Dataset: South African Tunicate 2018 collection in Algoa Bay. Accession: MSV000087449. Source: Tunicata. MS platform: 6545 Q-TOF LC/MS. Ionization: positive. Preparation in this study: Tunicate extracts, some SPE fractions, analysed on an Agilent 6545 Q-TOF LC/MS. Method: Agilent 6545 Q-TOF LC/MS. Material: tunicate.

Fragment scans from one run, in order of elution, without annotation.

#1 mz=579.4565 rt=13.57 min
Major: 579.4510,379.2483,289.1912,287.1747,275.1792,221.1308,195.1181,191.1430,185.1321,177.1282,169.0999,167.1419,133.0994,124.1197,123.1165,121.1002,119.0839,105.0683,85.0645,81.0682,67.0529,57.0708

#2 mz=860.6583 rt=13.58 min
Major: 860.6573
Minor: 447.2279,433.3847,339.2116,278.1249,220.1242,195.1166,186.0425,185.0394,169.0634,146.9819,145.1004,137.0571,122.1020,119.0853,113.0204,96.0155,84.0176,71.0492,69.0705,67.0530,57.0709

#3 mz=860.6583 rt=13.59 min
Major: 860.6588
Minor: 771.5829,720.5128,607.3755,605.3821,596.3786,581.4058,489.3983,483.3232,369.1809,363.2292,349.2202,284.1824,208.1394,155.1063,147.1152,137.0944,121.1022,111.0795,107.0859,106.9504,99.0800

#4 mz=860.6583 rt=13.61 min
Major: 860.6581
Minor: 727.5226,663.4871,585.4223,549.3815,530.3565,519.4432,505.3429,473.3792,432.3776,397.1353,366.1957,332.2139,327.1969,285.1809,277.1799,233.1523,199.1465,168.1110,155.1038,151.1112,139.1143

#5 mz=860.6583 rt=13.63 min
Major: 860.6589
Minor: 657.5253,494.2996,437.2882,432.3840,353.2223,307.2046,243.1742,199.1491,197.1289,187.1136,155.1064,149.0943,113.0975,111.0792,109.0996,97.0633,86.0975,83.0859,71.0500,69.0704,58.0731

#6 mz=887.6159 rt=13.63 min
Major: 887.6178
Minor: 847.5679,845.6193,844.5818,843.5823,842.6308,841.5934,833.5984,822.6296,813.5339,795.5472,618.3578,602.4333,584.4214,551.3508,525.3884,481.9531,420.2856,394.2584,297.1870,289.1405,233.1521

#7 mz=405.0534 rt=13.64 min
Major: 405.0558
Minor: 328.0142,261.0729,234.1882,219.0001,187.0200

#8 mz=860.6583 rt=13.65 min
Major: 860.6586
Minor: 857.5688,815.5493,791.5923,726.5135,717.5040,710.5213,708.4936,532.3655,494.3035,485.3962,399.2697,371.2382,355.2444,333.2195,311.2061,305.1910,293.1886,209.1535,202.1362,155.1070,81.0690

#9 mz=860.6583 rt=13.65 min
Major: 860.6583
Minor: 682.4858,604.4241,559.4214,494.3087,433.3944,432.3790,263.1770,250.1342,189.1281,184.0732,183.1134,179.1056,173.0414,165.0884,161.8137,157.0993,157.0492,121.0648,107.0831,86.0981,84.0885

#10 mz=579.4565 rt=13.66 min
Major: 579.4506,542.4412,451.3463,288.1877,269.1917,239.1850,224.1564,205.1564,177.1602,169.1548,167.1397,160.1226,153.1292,152.0676,150.1333,148.1224,147.0789,139.1102,125.0613,119.0844,94.0725,55.0547

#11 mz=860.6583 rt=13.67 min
Major: 860.6589
Minor: 843.7018,805.5851,771.5895,597.3879,576.3527,560.3594,489.3591,398.2530,383.2378,367.2286,325.1777,312.2045,265.1638,241.1584,221.1550,171.1165,157.1011,155.1077,126.0310

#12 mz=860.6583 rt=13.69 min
Major: 860.6583
Minor: 679.5034,494.3100,331.2061,280.1785,277.1801,225.1624,213.1617,203.0534,200.1060,197.1180,193.1227,155.1059,147.1165,145.0967,135.1161,121.1005,119.0850,109.1020,95.0845,95.0496,57.0326

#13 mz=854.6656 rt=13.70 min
Major: 854.6697,157.1222
Minor: 839.5299,812.5652,812.4647,786.5434,682.4987,577.3609,575.3510,527.4322,476.3995,417.2838,396.2769,372.2735,372.2280,283.2050,277.1571,184.0716,139.1112,137.1311,135.1165,113.0959

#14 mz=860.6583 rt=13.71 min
Major: 860.6580
Minor: 816.5938,803.4868,697.5016,665.5933,605.3968,580.3866,578.4003,559.3538,466.2784,413.2825,387.2243,305.1896,293.1838,224.1472,207.1126,170.1048,157.0976,155.1038,127.1108,81.0703,71.0478

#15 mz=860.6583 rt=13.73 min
Major: 860.6589
Minor: 843.6401,800.5986,771.5707,769.5629,767.5992,584.4713,577.3638,563.3770,554.4062,375.2306,374.2546,325.2191,294.1934,281.1893,277.1809,249.1616,173.1357,155.1046,149.1316,145.0991,121.0624

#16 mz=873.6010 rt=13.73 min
Major: 873.5987
Minor: 866.5651,858.5540,773.5349,739.5327,724.5328,714.5181,578.3698,569.3565,568.4198,440.2601,411.2253,403.2443,377.2046,367.2003,297.1817,249.1667,243.0044,223.1469,155.1077,151.0722,151.0358

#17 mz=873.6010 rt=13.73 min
Major: 873.5999,781.5362
Minor: 855.5580,783.5539,620.4017,465.2383,455.2501,419.2328,409.2424,307.2109,273.1622,264.1825,263.1437,225.1644,219.1389,219.1188,215.1416,201.1643,177.1229,155.1058,136.0842,71.0842

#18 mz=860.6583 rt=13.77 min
Major: 860.6584
Minor: 804.5045,432.3806,385.2512,379.2399,291.1723,225.1279,211.1109,207.1193,199.1110,195.1377,183.1154,172.1226,161.1297,159.1164,157.1012,153.0909,121.1000,107.0873,93.0679,81.0712,70.0412

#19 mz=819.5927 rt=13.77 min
Major: 819.5967,749.5769,621.4431,577.3620,549.3680,536.4244,522.3991,417.2585,322.1883,299.1965,261.1850,261.1584,251.1786,245.1324,221.1297,181.1222,173.1328,157.1010,155.1064,147.1181,145.1012,125.0946

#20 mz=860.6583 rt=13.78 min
Major: 860.6581
Minor: 819.6249,817.6114,816.5602,806.6113,789.5884,778.7379,613.4656,605.3911,579.3832,557.3768,535.4100,439.2618,377.2451,352.2292,285.1604,271.2466,239.1412,223.1326,185.0952,135.0784,121.1031

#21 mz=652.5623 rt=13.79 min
Major: 652.5656
Minor: 562.5198,387.3065,344.2545,277.1643,272.1291,267.2060,257.2483,238.1514,211.1471,210.0078,161.0955,138.0535,133.1021

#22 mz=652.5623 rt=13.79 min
Major: 652.5656,622.5450,384.3040,208.1278,195.0842,177.1235,173.1271,102.0904,95.0850,81.0686
Minor: 622.6274,384.2826,371.2742,340.3243,333.2584,264.2016,254.1973,176.1566,155.1419,123.1147,70.0711

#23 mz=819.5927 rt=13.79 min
Major: 819.5953,803.6037,729.5355,564.3925,535.4123,496.3264,377.2433,329.2284,315.1724,297.1824,273.1588,267.1745,221.1305,209.1320,207.1372,185.1321,181.1221,147.1168,143.0864,120.0913,98.0681,93.0692

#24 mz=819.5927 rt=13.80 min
Major: 299.1981,252.1432,249.1620,209.1324,207.1178,194.1967,191.1395,187.1447,181.1188,173.1318,167.0847,158.1078,149.0942,139.1110,135.1151,121.1008,119.0870,97.0658,95.0847,83.0846,83.0499,57.0713

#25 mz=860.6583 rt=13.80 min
Major: 860.6580
Minor: 815.5590,790.5768,710.5230,700.4982,694.5151,585.4008,559.3536,554.3322,547.4724,360.2436,305.1899,239.1766,211.1118,203.1417,172.1210,163.1141,155.1046,151.1110,137.0943,107.0851,95.0495

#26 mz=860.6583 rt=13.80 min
Major: 860.6582
Minor: 554.3655,501.2763,445.3057,413.2085,395.2002,369.1826,331.2055,284.1726,277.1844,259.1637,255.1695,249.1841,209.1299,195.1155,187.1488,171.1169,133.1004,131.0858,119.0843,113.0200,97.0993

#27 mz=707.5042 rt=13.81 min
Major: 707.5038,563.3855,217.1583,151.1106
Minor: 616.4447,615.4396,549.3899,387.2650,373.2547,361.2523,347.2464,328.1893,283.2018,279.1711,249.0564,231.1721,225.1843,224.1143,218.1641,203.1441,175.1446,163.1123

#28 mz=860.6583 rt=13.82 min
Major: 860.6597
Minor: 790.6045,767.5801,705.5063,588.3369,585.4056,579.3841,548.3945,521.4426,519.4429,469.3273,379.2217,369.1834,265.1436,263.1417,247.1467,246.1375,223.1456,213.1269,211.2036,165.1246,155.1061

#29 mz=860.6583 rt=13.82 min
Major: 860.6591
Minor: 550.3009,441.2751,364.2323,343.2173,329.1859,286.1902,221.1518,211.1476,199.1457,197.1331,191.1394,181.0996,174.1353,143.0837,137.0599,135.1154,133.0647,126.0279,84.0177,81.0712,57.0609

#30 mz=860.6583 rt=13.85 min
Major: 860.6576
Minor: 845.6058,844.6105,721.5491,580.3853,577.3657,534.3818,519.4442,503.2916,486.3044,452.2838,423.3699,353.2252,347.2351,251.1773,247.1460,237.1618,217.1509,196.1205,183.0819,155.1042,119.0815

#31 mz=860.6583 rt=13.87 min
Major: 860.6581
Minor: 551.4456,455.2899,405.2779,343.2082,313.1967,278.1950,261.1601,253.1548,223.1496,203.1404,197.1329,195.1176,188.1586,158.1080,137.0941,133.0996,132.0919,119.0845,71.0499,69.0333,65.0386

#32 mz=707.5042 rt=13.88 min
Major: 707.5019,615.4401,347.2563,217.1582,203.1414,151.1113
Minor: 630.4590,628.4519,616.4424,564.3917,549.3934,471.3239,425.3027,374.2554,348.2602,310.2249,283.2064,278.1633,223.1104,152.1139,135.1158,123.1159

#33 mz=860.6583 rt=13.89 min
Major: 860.6592
Minor: 817.5835,756.5577,593.3752,578.3723,577.9792,554.4585,545.3820,535.2360,371.2295,305.1903,302.1756,300.2023,280.1843,261.1340,239.1443,224.1410,221.1537,197.0947,153.0901,147.1128,107.0865

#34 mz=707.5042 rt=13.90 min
Major: 707.5061,628.4484,616.4460,615.4425,217.1584,151.1114
Minor: 629.4577,617.4528,564.3940,563.3828,499.3198,478.3461,402.2905,360.2399,348.2576,347.2578,313.2162,283.2061,218.1600,203.1423,152.1155,123.1172

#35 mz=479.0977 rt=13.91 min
Major: 479.0964
Minor: 461.4269,451.2713,441.8044,418.4077,402.0524,355.2226,293.0442,270.8694,251.1396,190.9999,189.1111,107.0609

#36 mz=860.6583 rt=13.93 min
Major: 860.6578
Minor: 726.5048,709.5200,596.3759,578.3669,561.3677,549.4637,536.3679,533.3785,483.3820,394.2400,325.2174,297.1831,257.2515,251.1399,215.1399,200.1540,180.1082,145.0972,111.0793,101.0712,70.0729

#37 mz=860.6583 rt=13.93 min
Major: 860.6569
Minor: 375.2096,330.1706,287.1951,262.1335,249.1835,239.1844,184.0759,175.1511,173.1323,155.1064,150.0872,146.9819,143.0855,137.1331,119.0842,109.1012,107.0856,105.0680,81.0711,67.0554,55.0552

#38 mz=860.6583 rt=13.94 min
Major: 860.6586
Minor: 844.6403,587.4255,579.3835,520.3782,421.2867,357.2172,330.2286,324.2001,317.1901,311.2018,299.1997,277.1991,248.1528,235.1433,213.1219,201.1273,189.1266,173.1311,169.1013,160.1209,147.1155

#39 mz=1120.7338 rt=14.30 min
Major: 1120.7338
Minor: 1116.1868,974.6651,970.4896,882.5263,747.5275,712.5318,334.7509

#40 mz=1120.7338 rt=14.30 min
Major: 1120.7303
Minor: 975.6776,974.6959,974.6691,939.5758,813.6331,738.5047,705.4519,700.6251,677.2040,487.2543,365.1069,310.1511

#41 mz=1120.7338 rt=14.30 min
Major: 1120.7311,975.6781
Minor: 977.6801,977.1940,976.7073,976.6757,976.4988,974.6860,958.6768,904.5853,811.4531,784.2853,782.4410,782.4011,692.3873,511.1667,494.1597,493.1544,348.0985,347.0952,247.0900,146.9837

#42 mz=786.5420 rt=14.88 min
Major: 786.5406,184.0728
Minor: 728.4731,727.4648,603.4702,522.2615,146.9810,86.0966,55.0545

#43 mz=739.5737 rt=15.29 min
Major: 184.0729
Minor: 739.5730,723.4421,683.4494,599.4866,407.1664,364.2510,222.0966,204.0854,185.0767,133.0841,124.9995,115.9592,86.0960
